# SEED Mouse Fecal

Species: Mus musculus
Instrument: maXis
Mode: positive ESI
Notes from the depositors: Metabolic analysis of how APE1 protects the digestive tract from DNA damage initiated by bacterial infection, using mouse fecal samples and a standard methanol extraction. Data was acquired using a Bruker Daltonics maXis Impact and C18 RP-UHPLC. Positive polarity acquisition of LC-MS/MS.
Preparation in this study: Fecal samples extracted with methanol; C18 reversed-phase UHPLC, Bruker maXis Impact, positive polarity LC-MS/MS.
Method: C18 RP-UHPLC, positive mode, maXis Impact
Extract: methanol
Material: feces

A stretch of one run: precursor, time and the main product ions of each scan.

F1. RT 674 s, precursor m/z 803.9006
123.046;2
137.062;1
183.070;1
197.085;1
209.085;1
255.127;1
267.129;1
329.167;1
352.225;1
385.193;1
387.211;1
410.270;1
438.300;1
439.288;1
443.242;1
468.312;1
496.345;1
497.838;1
525.364;1
526.353;1
621.439;1
679.473;1
737.518;1
795.574;1
801.315;1
801.389;1
801.562;1
803.901;100

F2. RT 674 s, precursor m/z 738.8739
117.094;58
123.046;96
175.139;48
197.086;70
237.118;63
295.160;53
329.168;56
380.255;83
389.264;60
403.204;63
431.292;83
433.290;77
438.299;88
447.305;71
460.315;75
467.321;95
489.336;48
491.334;52
496.347;62
505.347;75
518.359;56
525.366;58
547.376;74
607.422;62
679.482;55
736.507;66
736.757;100
737.007;66

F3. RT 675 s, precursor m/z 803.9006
117.094;1
123.046;2
137.061;2
181.090;1
197.087;1
209.088;1
237.121;1
255.127;2
267.126;1
311.154;1
329.168;1
381.247;1
409.280;1
410.268;1
439.290;1
447.305;1
467.321;1
468.318;1
475.315;1
497.333;1
555.379;1
584.392;1
679.478;1
737.522;1
795.562;1
801.312;1
801.563;1
803.902;100

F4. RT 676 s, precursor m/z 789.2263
99.084;1
117.094;1
123.046;1
137.062;1
175.137;1
181.089;1
183.068;1
195.106;1
197.084;1
209.084;1
237.117;1
255.128;1
329.168;1
409.277;1
417.275;1
438.299;1
447.307;1
475.320;1
496.844;1
533.366;1
737.525;1
740.203;1
740.526;2
740.857;1
786.800;1
787.053;1
787.559;1
789.226;100

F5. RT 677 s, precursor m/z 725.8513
99.084;1
117.095;2
175.138;1
351.234;1
371.253;1
380.258;2
389.264;1
409.278;3
409.780;1
438.302;2
438.802;1
447.306;2
467.323;2
467.824;2
496.345;2
496.845;1
505.349;1
525.367;1
525.868;1
554.388;1
554.890;1
563.393;1
583.410;1
621.436;1
679.482;2
680.484;1
685.453;1
725.851;100

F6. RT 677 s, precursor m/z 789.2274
117.095;1
123.046;1
137.061;1
157.124;1
181.089;2
197.085;1
211.102;1
223.103;1
237.119;1
255.126;1
389.265;1
395.261;1
409.276;1
438.299;1
446.295;1
467.323;1
475.319;1
496.343;1
504.342;1
525.370;1
533.364;1
563.386;1
679.482;1
709.495;1
740.527;2
786.570;1
786.801;1
789.226;100

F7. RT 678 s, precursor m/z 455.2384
121.067;26
123.046;100
137.062;37
163.078;17
165.058;33
177.094;27
179.075;19
181.089;41
183.069;25
193.089;43
195.106;28
197.085;43
207.106;21
209.085;44
211.099;21
223.103;28
235.139;16
237.116;31
251.097;19
251.132;26
253.114;17
255.128;51
267.128;25
269.145;21
325.169;18
453.220;19
453.260;20
455.237;28

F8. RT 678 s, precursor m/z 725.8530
117.095;1
157.128;1
175.139;1
233.182;1
313.210;1
351.236;1
371.252;1
380.258;2
389.263;2
409.279;2
409.783;1
438.302;3
438.804;1
447.308;2
467.324;2
467.826;1
496.346;2
496.847;1
505.352;1
525.367;1
525.867;1
554.388;1
563.396;1
583.408;1
621.438;1
679.483;2
685.461;1
725.852;100

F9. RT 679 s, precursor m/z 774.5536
123.045;3
137.064;1
175.139;1
181.089;2
197.085;2
209.085;1
211.104;2
223.103;1
237.119;1
255.129;2
267.132;1
403.207;1
409.280;1
419.274;1
424.281;1
438.304;1
447.303;1
467.320;1
482.329;1
496.345;1
569.398;1
725.517;4
725.853;5
726.186;4
726.526;2
771.389;1
771.681;1
774.552;100

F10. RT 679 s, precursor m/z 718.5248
123.047;43
137.062;52
175.139;47
197.084;42
209.083;32
255.131;41
313.212;29
329.167;42
351.234;37
380.259;55
389.266;72
409.280;94
409.782;37
438.300;100
438.803;48
447.306;69
467.323;93
467.827;51
496.346;84
496.848;36
505.351;52
525.370;58
525.871;39
554.387;41
563.399;44
583.409;32
621.437;42
679.484;48

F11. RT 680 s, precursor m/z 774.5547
123.047;2
137.062;1
164.086;1
181.091;1
195.107;1
197.086;2
209.085;1
237.117;1
255.130;1
329.170;1
389.264;1
395.262;1
409.284;1
419.279;1
424.286;1
438.304;1
453.309;2
467.324;1
482.332;1
496.348;1
511.853;1
554.400;1
563.402;1
725.524;2
725.850;5
726.188;2
737.523;1
774.554;100

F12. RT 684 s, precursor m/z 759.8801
123.047;4
137.064;1
181.090;1
195.107;2
197.086;2
209.086;2
211.102;1
237.120;1
255.129;2
283.125;1
329.169;2
385.199;1
397.196;1
402.269;2
403.211;1
409.284;1
431.297;1
438.305;1
447.308;1
460.318;2
460.821;1
467.328;1
489.342;1
496.344;2
518.361;1
737.526;1
757.418;2
759.879;100

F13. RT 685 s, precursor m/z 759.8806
117.095;1
123.046;2
137.063;2
193.090;1
195.109;1
197.087;2
209.088;2
237.119;1
255.129;2
267.131;1
271.124;1
329.169;1
385.199;1
387.218;1
409.280;2
431.293;2
438.302;1
447.315;1
460.314;2
489.341;1
496.350;2
525.370;1
547.384;1
554.388;1
723.511;1
737.532;1
757.406;1
759.880;100

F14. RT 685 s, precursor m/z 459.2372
121.067;12
123.046;100
137.063;40
165.058;14
179.072;12
181.090;50
183.070;39
191.076;12
193.089;21
195.108;23
197.085;66
209.086;28
211.103;16
221.125;19
225.079;11
235.142;13
237.121;26
251.136;15
253.116;15
253.152;13
255.129;46
267.127;12
269.145;41
295.166;11
329.171;21
403.332;12
457.253;14
457.369;31

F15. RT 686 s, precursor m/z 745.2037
123.047;3
175.139;1
181.091;2
195.106;1
197.085;2
237.120;1
255.130;2
329.166;2
380.261;2
385.197;2
387.213;1
409.283;2
438.304;3
438.804;1
443.243;2
447.308;2
467.325;2
467.827;1
496.346;2
525.369;3
621.441;2
679.483;2
742.532;3
742.782;5
743.032;5
743.284;2
743.530;2
745.204;100

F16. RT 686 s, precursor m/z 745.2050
123.046;3
137.062;2
181.091;2
197.087;1
209.087;1
255.132;2
329.171;2
380.259;2
387.214;1
389.265;2
409.283;3
438.305;3
447.310;2
467.329;3
496.348;2
496.849;1
505.351;1
525.373;2
554.396;2
583.411;1
679.480;1
737.531;2
742.532;3
742.782;5
743.034;5
743.281;3
743.528;2
745.204;100

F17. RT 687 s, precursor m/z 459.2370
121.066;14
123.046;100
137.063;52
138.068;16
165.060;19
179.075;18
181.091;35
183.070;44
193.093;19
195.107;25
197.086;31
211.101;19
221.124;16
223.104;13
225.080;16
237.120;25
251.133;24
253.114;18
253.153;14
255.131;54
267.130;23
269.146;46
325.175;22
327.155;15
329.168;31
457.330;14
457.366;28
459.240;13

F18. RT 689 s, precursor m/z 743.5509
117.097;54
123.047;47
175.138;37
181.091;32
195.107;37
197.085;37
255.131;36
329.170;36
380.261;51
389.269;34
409.280;58
409.782;32
438.305;100
438.807;40
447.310;61
467.328;88
467.827;51
496.349;75
505.351;58
525.370;64
525.874;37
554.393;54
554.893;38
563.401;47
583.414;35
621.441;52
679.487;52
737.531;56

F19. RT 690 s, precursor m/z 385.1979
121.068;23
123.046;43
124.050;8
125.025;11
137.062;19
164.086;11
165.058;9
177.096;8
179.075;11
179.111;10
181.091;28
183.071;40
193.094;23
195.107;10
197.085;29
209.085;8
221.124;9
223.096;8
225.085;9
235.141;8
237.121;18
253.115;12
255.130;100
256.138;9
267.128;8
383.185;11
383.217;11
385.196;13

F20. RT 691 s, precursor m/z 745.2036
117.095;1
123.047;1
351.239;1
380.258;2
380.761;1
389.268;2
409.281;3
438.302;2
438.802;1
447.307;1
467.325;2
467.826;1
496.347;2
496.849;1
505.353;1
525.370;2
554.389;1
563.395;1
612.434;1
621.444;1
679.482;1
737.527;2
742.531;1
742.777;2
743.034;2
743.283;2
743.532;1
745.203;100

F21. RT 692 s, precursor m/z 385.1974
121.067;23
123.046;56
123.084;7
137.062;19
138.071;16
163.080;11
165.057;9
179.074;12
179.110;13
181.090;44
183.071;38
184.076;9
193.096;8
195.106;28
197.084;16
209.084;7
221.121;10
223.105;15
225.082;9
235.137;10
237.117;14
251.135;7
253.112;13
255.130;100
265.117;7
295.161;8
311.160;7
385.198;14

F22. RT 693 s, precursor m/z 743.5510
117.095;34
123.046;42
186.133;26
255.130;27
313.211;26
351.238;35
380.260;53
389.267;40
409.281;84
409.781;37
438.303;100
438.807;34
447.308;64
467.327;86
467.827;46
496.349;70
505.355;37
525.370;75
525.871;30
554.391;59
554.891;37
563.398;48
583.415;33
612.436;32
621.440;37
679.486;49
737.528;58
738.533;27

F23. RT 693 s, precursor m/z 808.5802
117.095;1
123.046;2
137.063;1
175.141;1
181.090;2
197.086;1
209.085;1
211.102;2
255.129;1
329.168;1
369.204;1
381.203;1
385.200;1
403.207;2
409.275;1
415.209;2
417.273;1
438.305;1
446.298;1
467.324;1
475.325;1
533.871;1
591.405;1
759.547;2
759.884;2
760.215;1
760.554;1
808.579;100

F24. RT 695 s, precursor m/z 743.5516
117.095;42
181.091;31
195.105;31
255.129;36
329.169;33
371.255;32
380.259;61
389.267;55
409.280;83
438.304;100
447.310;56
467.325;97
467.828;59
496.349;80
496.850;47
505.353;49
525.371;60
525.873;35
554.390;56
563.395;53
583.414;34
612.439;39
621.442;51
679.487;52
737.529;65
738.529;33
740.266;47
740.519;55

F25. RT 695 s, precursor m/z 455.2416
123.047;100
137.062;47
163.079;18
165.059;24
177.094;16
179.076;18
179.111;16
181.091;38
183.070;24
193.090;35
195.107;26
197.085;40
207.106;19
209.087;56
223.104;26
235.141;19
237.117;24
251.097;13
251.135;30
253.116;19
255.131;28
267.130;29
269.146;14
295.164;14
323.153;18
325.174;13
453.226;22
455.243;24

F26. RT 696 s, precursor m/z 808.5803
123.046;2
137.062;1
181.089;1
197.088;2
209.088;1
211.103;1
233.185;1
255.129;1
329.169;1
387.218;1
388.255;1
403.215;1
409.282;1
415.207;1
417.282;1
427.252;1
438.801;1
443.241;1
446.303;1
447.312;1
475.322;1
504.347;2
533.367;1
540.374;1
679.483;1
759.546;1
795.579;1
808.580;100

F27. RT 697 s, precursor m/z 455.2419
121.067;23
123.047;100
137.062;44
163.078;31
165.058;23
179.074;30
179.111;18
181.090;65
183.070;27
193.089;39
195.106;32
197.086;57
209.085;60
221.125;20
223.101;41
237.117;44
251.135;27
253.113;18
255.129;40
265.114;22
267.129;35
269.144;16
293.147;15
295.164;25
323.158;20
325.175;21
453.223;28
455.240;39

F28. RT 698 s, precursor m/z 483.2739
121.067;19
123.047;100
137.063;18
164.086;13
177.096;21
179.075;13
179.112;15
181.089;43
183.072;13
193.090;18
195.106;29
197.086;15
209.084;14
221.123;20
223.102;26
235.139;21
237.120;44
251.133;29
253.149;13
255.128;16
277.154;17
279.127;11
293.185;13
295.165;19
351.195;18
353.204;15
481.257;18
483.274;31

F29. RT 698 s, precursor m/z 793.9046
123.046;2
137.062;1
175.139;1
181.091;1
195.105;1
197.087;1
209.083;1
255.129;1
380.260;1
403.209;1
424.287;1
438.301;1
447.313;1
453.309;1
467.324;1
496.347;1
540.377;1
569.397;1
656.466;1
744.870;2
745.202;4
745.539;2
745.876;2
790.062;1
790.319;1
790.566;2
790.810;2
793.903;100

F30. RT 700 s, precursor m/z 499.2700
121.065;24
123.047;100
137.063;46
163.080;29
165.059;38
177.097;24
179.074;40
181.090;95
193.092;29
195.109;43
197.087;43
209.088;42
211.104;23
221.122;25
235.138;25
237.120;40
251.133;26
253.114;32
253.149;29
255.129;65
267.129;23
295.165;34
309.140;21
311.155;33
369.201;43
497.257;31
497.294;26
499.270;37

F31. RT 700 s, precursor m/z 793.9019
123.047;2
137.061;1
175.140;1
181.091;1
197.087;2
209.086;1
253.114;1
255.130;2
269.147;1
329.174;1
387.212;2
395.261;1
403.208;1
409.278;1
419.281;1
453.311;1
467.328;1
477.324;1
482.332;1
496.348;2
744.867;1
745.201;1
745.534;1
790.314;1
790.562;3
790.814;2
791.398;1
793.904;100

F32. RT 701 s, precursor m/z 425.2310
123.047;100
137.062;22
163.079;14
165.059;13
177.096;20
179.076;19
179.112;28
181.090;42
183.070;30
193.090;22
195.108;26
197.086;21
205.095;13
209.086;35
221.123;17
223.104;26
235.140;22
237.121;53
251.136;18
255.129;26
267.128;12
277.151;18
279.130;16
295.161;32
365.170;13
423.218;21
423.256;21
425.231;27

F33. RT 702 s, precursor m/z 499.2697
121.067;30
123.046;100
137.063;45
163.079;24
165.059;30
177.096;21
179.074;26
179.111;20
181.090;82
183.070;22
193.091;43
195.106;44
197.087;31
207.108;17
209.086;33
223.103;34
235.139;25
237.118;58
251.137;30
255.131;61
267.129;20
293.147;24
295.164;33
311.157;17
325.174;17
497.248;21
497.290;23
499.270;28

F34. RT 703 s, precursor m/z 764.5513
123.046;3
137.062;3
195.108;1
197.085;3
211.102;2
255.133;2
329.171;1
351.236;1
380.259;2
387.211;2
389.269;2
403.208;2
409.280;2
438.303;3
438.804;1
443.248;1
447.305;2
467.327;2
467.829;2
496.351;3
496.850;1
505.355;1
525.370;2
679.477;1
737.529;2
761.417;1
762.522;1
764.550;100

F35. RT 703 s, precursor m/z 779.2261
123.046;2
137.062;1
181.090;2
195.106;1
197.085;2
237.118;1
253.113;1
255.132;2
271.125;1
295.162;1
329.170;2
385.192;1
399.220;1
403.208;2
409.280;2
415.207;1
431.300;1
433.293;1
438.304;1
447.314;1
460.317;1
467.324;2
489.336;1
518.362;1
525.367;1
737.527;1
776.552;1
779.226;100

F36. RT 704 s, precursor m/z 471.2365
123.046;100
124.050;14
137.062;36
165.058;16
177.095;17
179.075;25
179.110;21
181.091;62
183.071;15
193.090;24
195.108;18
197.086;41
207.106;18
209.084;50
223.102;35
225.083;15
237.120;30
237.156;13
251.134;20
253.115;22
255.131;28
265.149;15
267.130;26
269.147;18
281.147;15
283.126;17
323.154;15
469.253;23

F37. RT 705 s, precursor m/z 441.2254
121.068;20
123.047;100
137.063;36
163.078;18
165.059;18
177.095;30
179.074;35
179.109;20
181.089;53
183.070;32
193.091;34
195.108;23
197.085;36
209.086;39
221.125;23
223.102;34
235.102;17
235.137;20
237.117;38
251.135;26
253.115;14
253.148;17
255.129;53
295.162;26
309.139;16
311.159;19
313.176;27
439.242;33

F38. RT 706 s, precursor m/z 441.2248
123.045;100
124.052;16
125.026;20
137.062;49
177.095;20
179.075;22
179.109;23
181.090;55
183.069;28
193.089;34
195.106;39
197.086;40
209.086;64
211.101;18
221.122;26
223.102;46
235.139;48
237.117;46
251.133;44
253.114;21
255.130;39
267.130;18
277.150;16
293.147;17
295.161;22
311.158;33
313.169;17
439.245;48

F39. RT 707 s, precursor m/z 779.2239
117.095;1
123.046;2
181.091;1
193.090;1
195.106;1
197.085;1
209.086;1
255.128;1
271.126;1
329.167;1
351.231;1
387.207;1
403.207;1
431.295;1
447.311;1
467.323;2
489.334;1
489.837;1
496.348;1
518.366;1
525.368;1
547.374;1
605.425;1
679.478;1
776.786;1
777.040;1
777.559;1
779.224;100

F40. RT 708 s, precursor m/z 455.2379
121.068;22
123.046;100
137.062;34
165.057;19
179.111;18
181.090;46
183.070;41
193.090;44
195.107;28
197.084;39
207.107;25
209.085;52
211.098;16
221.121;22
223.102;33
237.115;26
251.133;19
253.115;16
255.128;25
265.112;13
265.150;14
267.127;26
295.164;21
323.160;21
325.172;31
453.225;14
453.258;16
455.236;18

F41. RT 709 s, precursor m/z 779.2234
123.046;4
137.061;1
175.136;1
179.072;1
181.089;2
195.107;1
197.084;2
209.085;2
211.101;2
237.118;1
255.128;2
267.131;1
329.169;2
385.194;1
403.216;1
409.280;1
431.290;1
438.299;2
460.316;2
467.324;1
489.327;1
496.339;1
525.371;1
547.379;1
737.526;1
776.791;3
777.040;2
779.223;100

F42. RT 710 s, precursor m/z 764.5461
123.045;1
197.085;1
329.166;1
380.255;1
380.761;1
389.263;1
403.209;1
409.280;3
409.782;1
438.301;2
438.804;1
447.306;1
467.323;2
467.824;1
496.343;2
496.847;1
505.350;1
525.367;2
525.868;1
554.387;1
554.889;1
583.407;1
612.434;1
621.439;1
679.477;1
680.482;1
737.526;1
764.546;100

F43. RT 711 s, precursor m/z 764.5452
117.094;1
123.046;1
181.090;1
197.084;1
255.127;1
351.237;1
380.258;2
389.261;1
409.278;2
409.780;1
438.299;3
438.801;1
447.307;1
467.322;2
467.822;1
496.343;2
496.844;1
505.348;1
525.364;2
525.865;1
554.388;1
554.890;1
563.395;1
583.411;1
621.433;1
679.480;1
737.527;1
764.544;100

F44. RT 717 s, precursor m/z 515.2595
123.045;100
137.060;49
163.078;17
177.092;19
179.108;22
181.089;57
183.066;26
193.089;17
195.104;38
197.083;62
209.084;46
211.098;21
221.121;15
223.100;27
235.134;25
237.115;51
239.095;19
251.131;22
253.109;24
255.128;46
256.267;24
267.127;25
271.121;21
283.269;17
311.150;21
325.169;21
512.516;18
513.272;25

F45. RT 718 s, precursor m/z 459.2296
121.064;18
123.044;100
137.060;49
138.068;15
163.077;15
177.094;21
179.073;33
181.088;48
183.066;44
193.088;35
195.103;29
197.082;64
209.085;27
235.137;16
237.113;32
237.152;19
253.107;21
253.143;17
255.126;93
267.127;21
269.143;24
297.131;16
311.152;17
329.167;23
403.293;19
457.248;16
457.345;34
459.230;17

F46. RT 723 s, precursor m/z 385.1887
95.050;12
121.065;21
123.044;89
125.022;11
137.059;20
138.067;11
163.074;11
164.083;12
165.054;17
177.092;15
179.073;15
179.107;15
181.087;42
183.066;68
193.085;16
195.102;31
197.081;44
209.083;12
221.117;13
223.096;32
237.112;19
253.108;11
253.144;11
255.124;100
256.128;12
295.156;13
383.210;14
385.189;18

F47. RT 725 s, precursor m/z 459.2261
121.066;21
123.044;100
125.023;14
137.059;64
138.066;18
179.073;15
181.086;69
183.066;34
193.086;27
195.103;17
197.081;60
209.080;17
211.098;36
221.116;18
223.099;15
237.112;23
251.130;21
253.109;17
253.146;16
255.124;77
267.124;19
269.141;37
271.117;14
311.153;18
325.170;17
329.161;30
457.246;24
457.349;18

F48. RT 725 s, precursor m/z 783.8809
117.093;1
123.044;3
137.058;2
181.086;2
193.086;1
195.103;1
197.082;2
209.080;2
237.112;1
255.124;1
329.161;1
380.250;1
403.197;1
409.272;2
438.292;2
438.793;2
447.298;1
467.314;2
467.814;1
496.336;2
525.358;2
525.855;1
554.379;1
679.478;1
737.511;1
781.387;1
781.430;1
783.880;100

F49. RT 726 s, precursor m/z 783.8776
123.043;2
137.057;2
179.068;1
181.085;2
195.103;1
197.081;2
209.080;2
237.112;1
253.107;1
255.125;1
329.161;1
385.186;1
389.256;1
403.198;1
409.269;2
438.290;2
438.797;1
447.297;1
467.316;1
467.813;1
496.335;2
505.337;1
525.358;1
554.376;2
554.878;1
737.513;1
781.400;1
783.878;100

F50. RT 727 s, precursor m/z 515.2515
121.064;19
123.043;100
137.060;38
165.055;19
179.069;27
179.106;26
181.086;83
183.066;19
193.086;30
195.101;43
197.081;69
209.081;50
211.096;27
223.095;26
237.113;36
251.129;26
255.124;58
256.268;27
267.122;31
269.138;35
271.120;21
283.265;18
295.153;27
311.151;19
325.167;22
383.206;16
512.506;17
513.268;28
